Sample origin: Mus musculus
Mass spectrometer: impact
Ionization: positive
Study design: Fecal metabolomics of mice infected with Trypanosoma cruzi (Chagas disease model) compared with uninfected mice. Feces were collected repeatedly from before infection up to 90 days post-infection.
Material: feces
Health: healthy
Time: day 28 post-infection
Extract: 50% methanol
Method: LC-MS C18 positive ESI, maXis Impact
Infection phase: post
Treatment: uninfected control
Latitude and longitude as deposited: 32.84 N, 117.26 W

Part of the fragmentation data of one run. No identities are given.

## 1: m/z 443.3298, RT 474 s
(81.0752,21),
(95.0915,47),
(109.1046,42),
(119.0894,35),
(121.1055,49),
(123.0852,30),
(123.1213,26),
(133.1042,32),
(149.1000,259),
(149.1353,21),
(150.0692,30),
(151.0791,1000),
(152.0822,124),
(153.0846,27),
(161.1369,25),
(163.0806,24),
(163.1535,26),
(165.0957,44),
(177.0945,61),
(189.0959,27),
(191.1111,278),
(192.1131,36),
(201.1659,27),
(203.1086,22),
(205.1254,116),
(206.1289,22),
(237.1889,39),
(443.3254,47)

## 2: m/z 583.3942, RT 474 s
(87.0484,164),
(99.0845,159),
(117.0574,229),
(117.0952,411),
(145.0920,258),
(157.1272,200),
(175.1363,142),
(176.1407,155),
(331.1696,222),
(339.2939,160),
(389.2152,358),
(389.2464,306),
(447.2583,252),
(447.3025,202),
(481.2687,279),
(505.3039,243),
(554.3715,1000),
(554.8702,574),
(555.3702,150),
(555.8829,162),
(563.3408,240),
(581.4041,157)

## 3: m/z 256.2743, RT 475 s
(69.0751,88),
(74.0646,101),
(81.0757,115),
(88.0804,546),
(100.0805,122),
(102.0951,1000),
(116.1101,521),
(130.1284,266),
(139.1137,78),
(144.1415,150),
(158.1572,139),
(172.1715,208),
(186.1869,135),
(214.2195,106)

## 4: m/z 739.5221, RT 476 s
(86.1011,655),
(87.0488,44),
(87.1035,39),
(99.0863,38),
(108.0908,58),
(116.0749,483),
(117.0948,119),
(120.0845,562),
(121.0868,46),
(133.0897,75),
(175.1366,107),
(233.1691,279),
(261.1619,138),
(262.1645,43),
(263.1418,890),
(264.1455,159),
(336.2947,65),
(346.2750,153),
(364.2849,142),
(365.2901,54),
(459.3595,861),
(460.3612,287),
(477.3700,98),
(478.3723,57),
(624.4385,39),
(625.4322,40),
(737.4867,1000),
(737.9880,725)

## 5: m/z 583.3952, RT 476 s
(89.0651,170),
(99.0865,174),
(117.0953,325),
(145.0907,280),
(175.1382,349),
(233.1858,183),
(301.1566,345),
(339.2926,353),
(447.2566,280),
(447.2901,174),
(505.2978,280),
(545.3093,181),
(554.3763,1000),
(554.8775,386),
(563.3790,185)

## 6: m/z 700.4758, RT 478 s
(81.0372,162),
(87.0466,292),
(99.0845,366),
(103.0434,225),
(108.0904,374),
(115.0796,220),
(117.0952,1000),
(133.0904,258),
(157.1250,258),
(175.1368,750),
(184.0750,399),
(186.1266,136),
(233.1790,366),
(255.1626,190),
(313.1978,159),
(333.1500,215),
(389.2456,154),
(391.1963,237),
(447.3007,212),
(449.2430,185),
(487.3237,132),
(505.3395,166),
(623.3624,210),
(671.4537,300),
(671.9540,209),
(681.3986,229),
(697.4258,225)

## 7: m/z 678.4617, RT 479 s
(59.0555,161),
(87.0492,390),
(99.0841,402),
(103.0420,375),
(108.0897,524),
(115.0789,266),
(117.0960,1000),
(118.0956,139),
(131.0768,233),
(137.1095,131),
(157.1239,502),
(175.1373,690),
(186.1275,290),
(313.2009,152),
(331.2076,286),
(347.1709,278),
(389.2505,310),
(405.2135,129),
(463.2520,178),
(579.3307,243),
(637.3758,260),
(642.4160,156),
(649.4326,337),
(649.9335,137),
(675.4263,129),
(676.4276,176)

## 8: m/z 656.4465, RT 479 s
(79.0688,109),
(87.0479,329),
(99.0864,273),
(103.0431,230),
(108.0905,305),
(117.0958,1000),
(133.0906,199),
(137.1104,162),
(157.1250,496),
(163.0983,120),
(175.1385,569),
(186.1284,130),
(233.1783,396),
(313.2031,165),
(361.1894,247),
(419.2310,174),
(477.2706,113),
(536.3235,119),
(593.3503,135),
(596.0596,130),
(620.4210,304),
(620.9243,192),
(627.4206,291),
(627.9209,146),
(653.4424,106)

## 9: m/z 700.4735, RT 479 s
(87.0491,291),
(89.0644,181),
(101.1037,201),
(103.0439,190),
(108.0895,390),
(117.0943,1000),
(133.0901,208),
(157.1268,323),
(158.0781,219),
(175.1380,806),
(184.0730,363),
(186.1287,314),
(215.1468,205),
(233.1758,535),
(291.2211,217),
(331.2115,185),
(363.2018,232),
(371.2392,223),
(389.2555,298),
(391.1991,201),
(449.2331,271),
(479.2936,199),
(595.3751,190),
(623.3602,309),
(671.4401,257),
(671.9359,219),
(681.4054,219),
(683.4117,181)

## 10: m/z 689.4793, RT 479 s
(87.0491,301),
(99.0841,443),
(103.0431,385),
(117.0956,1000),
(131.0725,260),
(133.0894,398),
(157.1093,247),
(157.1280,220),
(175.1381,387),
(233.1771,283),
(235.1237,170),
(389.2530,208),
(391.1906,274),
(449.2394,385),
(507.2833,188),
(565.3342,238),
(623.3544,247),
(681.4048,444),
(682.4058,197),
(685.9429,151),
(686.4192,599),
(686.9225,423),
(687.4161,168),
(687.9238,145),
(689.4833,290)

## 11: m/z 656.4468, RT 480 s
(87.0492,556),
(99.0834,830),
(103.0439,288),
(108.0908,441),
(115.0796,352),
(117.0950,1000),
(131.0763,175),
(133.0896,222),
(137.1131,222),
(157.1264,619),
(163.0995,230),
(175.1374,878),
(205.1125,202),
(233.1776,348),
(313.2014,176),
(331.2133,264),
(361.1888,247),
(389.2534,449),
(419.2299,340),
(447.2918,179),
(477.2727,254),
(535.3080,329),
(593.3463,300),
(620.4230,303),
(627.4280,764),
(627.9229,579),
(651.3933,305),
(654.3941,181)

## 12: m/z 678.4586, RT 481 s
(87.0475,249),
(99.0855,311),
(103.0438,282),
(108.0914,564),
(115.0785,333),
(117.0950,1000),
(131.0733,251),
(137.1102,156),
(157.1263,302),
(175.1373,393),
(186.1283,311),
(233.1778,350),
(313.2001,259),
(331.2234,193),
(347.1682,416),
(348.1758,154),
(389.2500,232),
(405.2105,173),
(447.2921,255),
(521.2961,245),
(563.3507,183),
(637.3769,210),
(649.4375,562),
(649.9379,570),
(675.4767,160)

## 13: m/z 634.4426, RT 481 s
(79.0707,156),
(87.0490,906),
(99.0849,337),
(103.0425,298),
(108.0907,716),
(115.0799,494),
(117.0953,815),
(118.0990,230),
(137.1117,314),
(157.1056,298),
(157.1264,826),
(175.1359,1000),
(179.1009,222),
(233.1774,341),
(255.1605,239),
(291.2217,163),
(313.2048,228),
(317.1551,323),
(375.2019,289),
(433.2497,170),
(434.2601,190),
(491.2827,228),
(538.5244,268),
(549.3233,244),
(605.4153,284),
(605.9133,309),
(606.4078,230),
(607.3694,163)

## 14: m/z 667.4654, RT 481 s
(87.0490,142),
(99.0854,301),
(103.0419,302),
(108.0879,204),
(115.0805,298),
(117.0955,764),
(157.1250,249),
(165.0880,214),
(175.1371,445),
(186.1285,154),
(233.1726,320),
(249.1397,136),
(347.1724,476),
(348.1721,190),
(389.2485,144),
(405.2135,361),
(463.2535,397),
(464.2534,171),
(521.2963,418),
(522.2958,217),
(579.3309,304),
(580.3345,147),
(637.3766,319),
(638.3824,249),
(664.4244,576),
(664.9086,299),
(665.4276,403),
(665.4966,1000)

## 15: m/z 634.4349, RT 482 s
(87.0486,391),
(99.0849,499),
(103.0451,382),
(108.0904,528),
(115.0780,269),
(117.0949,1000),
(118.0973,166),
(147.0662,199),
(157.1244,580),
(175.1371,638),
(233.1797,393),
(255.1643,209),
(313.2019,158),
(371.2403,161),
(375.1989,454),
(376.2085,178),
(389.2436,238),
(433.2421,580),
(491.2952,230),
(538.5179,175),
(549.3301,278),
(605.4106,862),
(605.9073,365),
(606.4123,158),
(607.3627,293),
(631.3905,278),
(631.4570,257),
(632.4506,185)

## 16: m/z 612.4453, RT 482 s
(87.0488,866),
(99.0856,486),
(101.0978,213),
(103.0408,198),
(108.0896,627),
(115.0799,415),
(117.0943,697),
(131.0742,229),
(137.1124,347),
(157.1268,733),
(158.1304,182),
(173.1250,180),
(175.1356,691),
(204.1561,191),
(233.1783,176),
(279.2381,249),
(552.3627,207),
(576.3901,229),
(609.3364,1000),
(610.3524,540)

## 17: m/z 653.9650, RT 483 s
(87.0471,193),
(103.0422,230),
(108.0895,147),
(115.0826,201),
(117.0964,524),
(157.1056,156),
(175.1368,433),
(176.1424,161),
(233.1755,275),
(361.1838,131),
(389.2554,144),
(419.2292,331),
(447.2915,129),
(477.2706,125),
(535.3086,190),
(627.4250,188),
(627.9189,203),
(650.3729,160),
(650.4399,1000),
(650.9358,425),
(651.3740,241),
(652.3999,137)

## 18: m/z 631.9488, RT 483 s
(87.0487,308),
(99.0844,296),
(103.0454,367),
(108.0907,306),
(115.0806,310),
(117.0951,1000),
(157.1070,280),
(157.1255,398),
(161.0873,257),
(175.1360,735),
(176.1364,227),
(186.1262,190),
(233.1775,527),
(337.2356,175),
(371.2477,180),
(375.1986,431),
(389.2570,220),
(433.2456,243),
(447.2957,261),
(491.2827,265),
(505.3492,204),
(545.3774,202),
(549.3234,339),
(605.4097,359),
(605.9200,194),
(608.3641,245),
(628.4135,210),
(628.9209,418)

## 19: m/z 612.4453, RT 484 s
(79.0702,204),
(87.0487,360),
(99.0850,182),
(101.1017,147),
(108.0905,796),
(115.0785,182),
(117.0959,1000),
(131.0746,345),
(135.1213,147),
(157.1270,267),
(175.1382,572),
(184.0759,193),
(233.1785,253),
(313.2006,145),
(471.3795,245),
(505.3014,253),
(583.4017,302),
(583.8953,260),
(584.4016,209),
(609.3426,405),
(610.3467,282)

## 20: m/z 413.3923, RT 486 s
(81.0751,85),
(95.0888,71),
(149.1000,1000),
(150.0698,105),
(150.1026,74),
(151.0793,584),
(152.0824,101),
(175.1156,154),
(177.0973,76),
(189.1007,94),
(189.1293,377),
(190.1352,86),
(191.1108,159),
(203.1479,74),
(205.1268,95)

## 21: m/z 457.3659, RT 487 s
(137.1003,103),
(162.0245,173),
(165.0943,1000),
(166.0980,101),
(177.0956,173),
(205.1246,263)

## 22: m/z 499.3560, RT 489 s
(321.2789,214),
(441.2179,298),
(481.3328,251),
(482.3413,125),
(483.3493,287),
(497.2181,129),
(497.2819,883),
(497.3610,1000)

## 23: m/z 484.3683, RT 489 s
(217.1580,58),
(321.2792,1000),
(322.2844,295),
(454.3458,60),
(470.3656,78),
(481.2559,72),
(481.3256,183),
(481.3654,586),
(482.3705,424)

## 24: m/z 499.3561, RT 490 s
(337.2097,93),
(441.2152,240),
(481.3256,163),
(496.3499,124),
(497.2804,1000),
(497.3640,553)

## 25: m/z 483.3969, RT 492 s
(126.0247,31),
(321.2799,62),
(331.2644,38),
(395.2900,55),
(399.3235,114),
(480.3136,56),
(481.2618,114),
(481.3677,1000)

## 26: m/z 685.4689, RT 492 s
(87.0496,585),
(99.0844,336),
(103.0438,266),
(108.0908,819),
(115.0795,217),
(117.0948,857),
(131.0739,196),
(137.1118,197),
(147.0711,172),
(157.1263,551),
(163.1031,153),
(175.1376,1000),
(186.1288,200),
(215.1513,209),
(233.1773,342),
(313.2006,233),
(331.2113,137),
(389.2518,394),
(419.2358,190),
(447.2967,286),
(477.2702,209),
(535.3122,144),
(563.3761,154),
(593.3519,290),
(651.3870,272),
(656.4464,402),
(656.9395,303),
(683.4856,185)

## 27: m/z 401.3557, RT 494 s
(95.0895,69),
(97.0695,657),
(107.0905,83),
(109.0689,1000),
(109.1057,106),
(110.0719,67),
(119.0898,53),
(121.1042,87),
(123.0845,207),
(123.1213,64),
(133.1053,64),
(135.1206,133),
(145.1054,61),
(147.1201,116),
(149.1360,99),
(159.1203,85),
(161.1363,82),
(163.1518,60),
(173.1363,76),
(175.1512,69),
(177.1310,84),
(253.1974,69),
(271.2073,86),
(281.2301,73),
(299.2394,234),
(365.3236,80),
(383.3327,351),
(384.3365,89)

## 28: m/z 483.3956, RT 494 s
(187.0401,204),
(321.2789,779),
(322.2828,144),
(329.2533,95),
(453.3773,226),
(454.3757,75),
(481.2973,137),
(481.3651,1000)

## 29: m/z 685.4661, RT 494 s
(87.0487,355),
(99.0863,207),
(103.0424,232),
(108.0905,239),
(115.0788,452),
(117.0955,1000),
(131.0735,142),
(133.0894,200),
(157.1095,289),
(157.1269,301),
(175.1373,814),
(184.0275,142),
(233.1749,411),
(313.2004,156),
(331.2045,168),
(333.1929,151),
(361.1870,230),
(389.2522,236),
(419.2317,317),
(447.2645,269),
(477.2635,282),
(535.3134,330),
(563.3806,163),
(593.3510,259),
(651.3922,250),
(656.4408,301),
(656.9361,181),
(683.4758,175)

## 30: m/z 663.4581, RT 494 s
(87.0485,454),
(99.0850,289),
(103.0429,317),
(108.0907,588),
(115.0779,155),
(117.0952,1000),
(118.1012,160),
(137.1117,174),
(157.1057,262),
(157.1251,607),
(175.1387,560),
(186.1263,220),
(233.1799,155),
(313.1985,140),
(317.1631,233),
(375.2000,232),
(376.2090,127),
(389.2573,179),
(433.2503,257),
(447.2979,124),
(491.2889,262),
(549.3287,199),
(607.3663,248),
(634.4276,443),
(634.9344,321),
(635.4349,144),
(661.4667,542)

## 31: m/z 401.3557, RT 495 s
(81.0749,74),
(95.0900,85),
(97.0692,634),
(107.0899,64),
(109.0690,1000),
(109.1051,71),
(110.0727,86),
(119.0895,50),
(121.1053,78),
(123.0846,173),
(123.1209,68),
(133.1054,72),
(135.1209,90),
(145.1051,58),
(147.1207,68),
(149.1363,88),
(159.1210,76),
(161.1365,73),
(163.1163,58),
(173.1362,60),
(175.1522,55),
(177.1305,82),
(253.1987,47),
(271.2075,63),
(299.2395,152),
(365.3225,68),
(383.3333,242),
(384.3373,67)

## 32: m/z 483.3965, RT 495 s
(123.0460,52),
(187.0415,106),
(321.2772,165),
(453.3737,57),
(481.2537,52),
(481.3630,1000)

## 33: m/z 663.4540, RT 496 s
(87.0502,663),
(97.0681,269),
(99.0844,349),
(103.0420,500),
(108.0900,875),
(115.0800,328),
(117.0950,911),
(133.0896,373),
(157.1260,399),
(161.0843,248),
(175.1385,1000),
(233.1774,441),
(291.2175,271),
(313.1987,248),
(317.1564,260),
(375.1982,260),
(389.2525,278),
(405.2411,290),
(433.2426,512),
(447.2958,257),
(491.2880,243),
(549.3303,311),
(603.3987,234),
(607.3732,262),
(634.4250,439),
(635.4307,354),
(639.0018,267),
(661.4600,717)

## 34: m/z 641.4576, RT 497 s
(87.0484,239),
(99.0838,293),
(103.0423,335),
(108.0913,484),
(115.0807,460),
(117.0567,234),
(117.0952,750),
(131.0748,295),
(137.1095,412),
(157.1082,202),
(157.1253,407),
(175.1362,1000),
(176.1385,269),
(233.1788,202),
(291.2207,287),
(313.2009,396),
(389.2129,439),
(447.2602,213),
(505.3127,234),
(581.3885,532),
(581.7140,569),
(612.4079,968),
(612.9236,396),
(622.3889,223)

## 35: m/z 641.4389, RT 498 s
(87.0477,405),
(89.0645,204),
(99.0854,322),
(108.0901,184),
(115.0777,187),
(117.0953,714),
(133.0862,171),
(147.1066,142),
(157.1243,177),
(175.1364,688),
(215.1440,149),
(233.1783,139),
(313.2033,146),
(331.2097,197),
(389.2225,168),
(389.2505,386),
(447.2942,266),
(505.3038,286),
(542.2546,199),
(563.3364,209),
(586.3816,151),
(612.4158,1000),
(612.9170,678),
(613.4224,333),
(613.9171,201),
(621.3909,314),
(622.3955,158),
(639.3986,144)

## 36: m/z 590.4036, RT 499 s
(87.0487,163),
(89.0651,168),
(117.0960,240),
(554.3759,1000),
(554.8685,733),
(555.3809,488),
(587.3674,139)

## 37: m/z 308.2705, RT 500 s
(96.0494,585),
(112.0798,634),
(121.0303,835),
(138.0585,652),
(139.0644,500),
(150.0572,622),
(153.0821,1000),
(197.0459,494),
(306.2487,537)

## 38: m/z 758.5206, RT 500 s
(87.0482,268),
(99.0853,249),
(103.0446,306),
(108.0893,350),
(115.0797,129),
(117.0953,1000),
(137.1110,285),
(157.1107,335),
(157.1265,592),
(158.0808,152),
(175.1363,544),
(177.1162,236),
(186.1275,214),
(215.1480,250),
(233.1765,559),
(331.2104,173),
(333.1556,149),
(389.2557,211),
(391.1953,170),
(447.2893,124),
(449.2445,195),
(505.3470,213),
(508.2765,126),
(681.4072,141),
(739.4462,319),
(740.4613,138)

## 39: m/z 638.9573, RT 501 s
(115.0820,200),
(117.0597,293),
(117.0953,698),
(157.1273,215),
(175.1351,200),
(233.1762,257),
(337.0292,186),
(389.2151,386),
(389.2540,499),
(447.2536,273),
(505.3033,233),
(525.1774,284),
(563.3444,319),
(581.2509,820),
(582.2392,246),
(612.4152,1000),
(612.9179,685),
(621.3907,213),
(634.9293,224),
(635.4142,734),
(635.7521,257),
(635.9331,481),
(636.3922,288),
(636.4398,255),
(637.3024,384)

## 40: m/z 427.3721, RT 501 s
(69.0741,41),
(81.0736,23),
(95.0901,25),
(107.0895,25),
(109.1057,33),
(121.1046,26),
(135.1214,36),
(137.0999,46),
(149.0987,132),
(163.1161,115),
(165.0946,1000),
(166.0981,110),
(173.1324,34),
(175.1127,25),
(176.0927,24),
(177.0936,183),
(177.1316,26),
(178.0988,23),
(189.1291,38),
(191.1086,113),
(192.1152,32),
(203.1080,60),
(203.1444,26),
(205.1267,132),
(206.1284,25),
(217.1260,34),
(219.1400,46),
(231.1423,37)

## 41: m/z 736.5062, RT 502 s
(87.0484,186),
(99.0857,225),
(103.0430,554),
(108.0896,482),
(117.0956,932),
(137.1096,428),
(157.1260,497),
(175.1373,1000),
(186.1278,266),
(233.1764,482),
(255.1621,188),
(309.2272,198),
(313.1964,186),
(371.2431,177),
(389.2551,268),
(405.2159,218),
(438.2934,333),
(447.2935,241),
(463.2528,353),
(467.3109,170),
(467.8178,177),
(505.3354,262),
(521.2983,195),
(563.3828,215),
(579.3253,170),
(637.3774,292),
(695.4188,367),
(733.4673,232)

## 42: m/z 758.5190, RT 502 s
(87.0489,182),
(99.0858,257),
(108.0898,269),
(115.0780,245),
(117.0960,1000),
(135.1030,171),
(137.1092,139),
(157.1263,280),
(175.1362,961),
(177.1197,210),
(186.1279,241),
(233.1771,200),
(235.1214,163),
(313.2003,166),
(363.1978,147),
(389.2528,265),
(391.1905,278),
(447.2925,278),
(449.2401,227),
(487.3171,142),
(505.3468,162),
(537.3326,169),
(563.3853,213),
(591.4487,159),
(595.3726,141),
(653.4147,284),
(681.4036,236),
(739.4587,275)

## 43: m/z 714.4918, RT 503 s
(59.0564,135),
(87.0488,445),
(99.0853,259),
(103.0437,411),
(108.0906,671),
(115.0803,354),
(117.0946,1000),
(137.1120,136),
(147.0677,201),
(157.1078,242),
(157.1261,320),
(163.0997,188),
(175.1369,623),
(186.1275,401),
(233.1799,253),
(285.1360,119),
(291.2237,114),
(306.2847,178),
(389.2498,158),
(419.2274,236),
(447.2985,152),
(535.3087,239),
(593.3606,203),
(651.3903,254),
(685.4558,275),
(685.9684,252),
(709.4338,215),
(711.4457,193)

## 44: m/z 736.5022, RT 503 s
(87.0490,403),
(99.0851,304),
(103.0434,331),
(108.0904,570),
(115.0785,277),
(117.0948,999),
(157.1080,384),
(157.1243,381),
(175.1354,1000),
(186.1263,324),
(215.1507,248),
(233.1772,515),
(273.1934,194),
(313.2004,273),
(331.2124,243),
(347.1689,205),
(389.2520,520),
(390.2505,216),
(429.2816,196),
(447.2978,318),
(467.3095,368),
(505.3380,290),
(563.3688,199),
(579.3418,285),
(637.3745,427),
(679.4603,192),
(695.4182,233),
(707.9806,239)

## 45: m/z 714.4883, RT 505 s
(87.0490,458),
(99.0858,313),
(103.0436,279),
(108.0913,608),
(115.0790,287),
(117.0947,1000),
(137.1106,252),
(157.1056,322),
(157.1277,360),
(175.1364,768),
(186.1255,432),
(233.1761,293),
(255.1602,244),
(291.2181,195),
(306.2827,263),
(313.2020,274),
(361.1849,330),
(389.2520,242),
(419.2312,193),
(447.2966,272),
(535.3123,365),
(593.3621,201),
(651.3939,378),
(685.4641,224),
(685.9628,221),
(686.4705,252),
(709.4335,315),
(710.4484,221)

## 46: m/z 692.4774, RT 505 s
(87.0484,578),
(99.0850,346),
(103.0435,383),
(108.0894,697),
(115.0797,496),
(117.0960,1000),
(137.1100,491),
(157.1064,318),
(157.1262,603),
(161.0868,182),
(166.1303,177),
(175.1372,867),
(233.1806,384),
(313.2045,240),
(331.2107,199),
(349.2667,153),
(375.2013,304),
(389.2497,227),
(433.2485,364),
(447.2930,297),
(491.2823,203),
(549.3261,164),
(607.3663,231),
(608.3821,154),
(663.4457,265),
(663.9702,164),
(665.4004,181),
(689.4498,226)

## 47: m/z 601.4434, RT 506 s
(87.0469,115),
(99.0837,266),
(115.0781,195),
(117.0953,1000),
(133.0890,265),
(137.1143,133),
(157.1261,261),
(175.1372,629),
(233.1761,241),
(273.1705,112),
(291.2231,130),
(313.2003,300),
(331.2135,377),
(332.2127,119),
(371.2380,225),
(389.2532,749),
(390.2548,211),
(429.2850,130),
(447.2947,890),
(448.2915,137),
(487.3262,152),
(503.3223,188),
(505.3376,577),
(506.3464,204),
(563.3812,657),
(564.3759,220),
(599.3840,113),
(599.7123,115)

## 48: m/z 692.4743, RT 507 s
(87.0496,409),
(99.0825,194),
(103.0441,204),
(108.0921,422),
(115.0787,279),
(117.0949,1000),
(137.1127,156),
(157.1062,332),
(157.1256,361),
(175.1356,527),
(186.1247,188),
(331.2137,170),
(371.2420,152),
(375.2059,380),
(389.2579,213),
(433.2451,193),
(447.2955,269),
(491.2837,435),
(492.2867,156),
(549.3259,267),
(607.3806,156),
(608.3653,169),
(630.4106,161),
(663.4489,279),
(663.9467,189),
(665.4014,274),
(688.7659,162),
(689.4435,227)

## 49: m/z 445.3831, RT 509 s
(95.0909,52),
(109.1078,62),
(121.1047,70),
(149.1000,223),
(149.1336,65),
(150.0739,55),
(151.0793,946),
(152.0841,78),
(163.1182,80),
(165.0948,1000),
(166.0979,144),
(177.0961,139),
(179.0764,50),
(187.1148,56),
(191.1110,359),
(203.1123,139),
(203.1493,60),
(205.1250,145),
(231.1412,65),
(400.3362,49),
(443.3357,63)

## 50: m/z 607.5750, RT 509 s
(95.0897,89),
(109.1045,105),
(121.1055,88),
(123.1213,100),
(135.1208,124),
(137.1364,88),
(147.1210,74),
(149.1358,152),
(151.1519,66),
(161.1360,73),
(163.1520,147),
(175.1507,82),
(177.1669,80),
(179.1831,79),
(189.1678,194),
(191.1826,81),
(203.1829,150),
(205.1989,146),
(217.1986,115),
(219.2115,68),
(243.2143,119),
(257.2310,129),
(259.2449,70),
(273.2595,77),
(285.2612,160),
(287.2748,68),
(369.3544,1000),
(370.3573,304)

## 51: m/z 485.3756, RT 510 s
(482.3718,1000),
(483.3865,975)
